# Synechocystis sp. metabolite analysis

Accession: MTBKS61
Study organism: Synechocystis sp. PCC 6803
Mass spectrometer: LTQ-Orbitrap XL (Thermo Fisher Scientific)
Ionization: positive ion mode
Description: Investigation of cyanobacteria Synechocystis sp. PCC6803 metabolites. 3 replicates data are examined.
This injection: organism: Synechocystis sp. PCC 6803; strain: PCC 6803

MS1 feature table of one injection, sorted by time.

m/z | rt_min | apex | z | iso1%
1132.7385 | 11.64 | 1.2e5 | - | -
386.1291 | 11.64 | 8.5e4 | - | -
1142.5526 | 11.64 | 7.7e4 | 1 | 47
562.3360 | 11.64 | 6.5e4 | - | -
392.1484 | 11.64 | 5.0e4 | - | -
246.0971 | 11.64 | 4.8e4 | - | -
732.3286 | 11.64 | 4.3e4 | - | -
900.5165 | 11.64 | 3.9e4 | - | -
151.0389 | 11.64 | 3.8e4 | - | -
340.0630 | 11.64 | 3.5e4 | - | -
1086.5264 | 11.69 | 1.2e5 | 1 | 56
279.0930 | 11.74 | 8.7e4 | - | -
607.2648 | 11.74 | 7.7e4 | - | -
301.0826 | 11.74 | 7.5e4 | - | -
1232.8232 | 11.74 | 4.3e4 | - | -
332.1815 | 11.74 | 4.1e4 | - | -
1719.9514 | 11.78 | 1.7e5 | 2 | 197
1148.3072 | 11.78 | 1.2e5 | - | -
187.1077 | 11.78 | 9.6e4 | - | -
490.2659 | 11.78 | 6.7e4 | - | -
280.0982 | 11.78 | 6.5e4 | - | -
557.1945 | 11.78 | 6.2e4 | - | -
182.0730 | 11.78 | 5.3e4 | - | -
182.0880 | 11.78 | 4.4e4 | - | -
373.1254 | 11.78 | 4.0e4 | - | -
519.1311 | 11.78 | 3.9e4 | - | -
1121.7328 | 11.78 | 3.5e4 | - | -
344.1816 | 11.78 | 3.4e4 | - | -
247.1225 | 11.82 | 2.4e5 | - | -
525.2224 | 11.82 | 2.0e5 | 1 | 24
182.0846 | 11.82 | 2.0e5 | - | -
247.1351 | 11.82 | 1.6e5 | - | -
279.1063 | 11.82 | 1.3e5 | - | -
182.0857 | 11.82 | 9.6e4 | - | -
949.4618 | 11.82 | 7.7e4 | 2 | 89
182.9851 | 11.82 | 6.6e4 | - | -
810.3812 | 11.82 | 5.6e4 | - | -
550.1766 | 11.82 | 5.5e4 | - | -
580.1872 | 11.82 | 5.5e4 | - | -
247.1206 | 11.82 | 5.5e4 | - | -
1080.2180 | 11.82 | 5.1e4 | - | -
247.1476 | 11.82 | 4.9e4 | - | -
1379.7902 | 11.82 | 4.7e4 | 1 | 57
391.1609 | 11.82 | 4.6e4 | - | -
230.1022 | 11.82 | 4.5e4 | - | -
1282.7705 | 11.82 | 4.5e4 | 1 | 77
183.0783 | 11.82 | 4.1e4 | - | -
247.1141 | 11.82 | 4.0e4 | - | -
376.0488 | 11.82 | 3.5e4 | - | -
493.2503 | 11.87 | 2.2e5 | 1 | 25
338.0572 | 11.87 | 1.9e5 | - | -
1146.9703 | 11.87 | 1.8e5 | 3 | 204
248.1260 | 11.87 | 1.5e5 | - | -
933.4759 | 11.87 | 1.3e5 | 2 | 108
233.1495 | 11.87 | 1.1e5 | - | -
269.1106 | 11.87 | 9.0e4 | - | -
1148.6413 | 11.87 | 7.4e4 | - | -
1347.8176 | 11.87 | 7.2e4 | 1 | 78
584.1790 | 11.87 | 5.5e4 | - | -
336.0416 | 11.87 | 5.0e4 | - | -
645.2349 | 11.87 | 4.5e4 | - | -
446.1801 | 11.91 | 2.2e5 | - | -
381.1323 | 11.91 | 8.1e4 | - | -
215.0315 | 11.91 | 7.5e4 | - | -
247.1409 | 11.91 | 6.4e4 | - | -
478.1523 | 11.91 | 6.0e4 | - | -
810.9427 | 11.91 | 5.5e4 | 2 | 57
855.4022 | 11.91 | 4.1e4 | 1 | 74
919.4131 | 11.91 | 3.9e4 | - | -
808.3321 | 11.91 | 3.8e4 | - | -
222.0406 | 11.96 | 8.4e4 | - | -
909.9404 | 11.96 | 7.2e4 | 2 | 109
262.0920 | 11.96 | 5.1e4 | - | -
184.1444 | 12.01 | 8.1e4 | - | -
235.1733 | 12.01 | 4.9e4 | - | -
235.1749 | 12.06 | 7.5e4 | - | -
244.0485 | 12.06 | 6.2e4 | - | -
372.1433 | 12.06 | 4.2e4 | - | -
376.0598 | 12.06 | 4.0e4 | - | -
609.3015 | 12.06 | 3.9e4 | - | -
321.1113 | 12.11 | 1.7e5 | - | -
734.2954 | 12.11 | 1.2e5 | - | -
317.0661 | 12.11 | 8.5e4 | - | -
479.0932 | 12.11 | 8.1e4 | - | -
902.4447 | 12.11 | 6.5e4 | 2 | 106
582.2836 | 12.11 | 6.5e4 | - | -
541.9489 | 12.11 | 4.9e4 | - | -
494.1172 | 12.11 | 4.9e4 | - | -
745.3729 | 12.11 | 4.3e4 | - | -
1153.6385 | 12.11 | 3.5e4 | - | -
1183.3099 | 12.21 | 9.8e4 | 3 | 191
402.1038 | 12.21 | 8.9e4 | - | -
235.1862 | 12.21 | 7.8e4 | - | -
1774.4612 | 12.21 | 7.8e4 | 2 | 243
1401.1216 | 12.21 | 5.9e4 | 3 | 211
1191.3058 | 12.21 | 5.5e4 | - | -
291.1186 | 12.21 | 5.4e4 | - | -
378.0453 | 12.21 | 5.3e4 | - | -
1051.3438 | 12.21 | 5.3e4 | 2 | 72
866.4682 | 12.21 | 4.5e4 | - | -
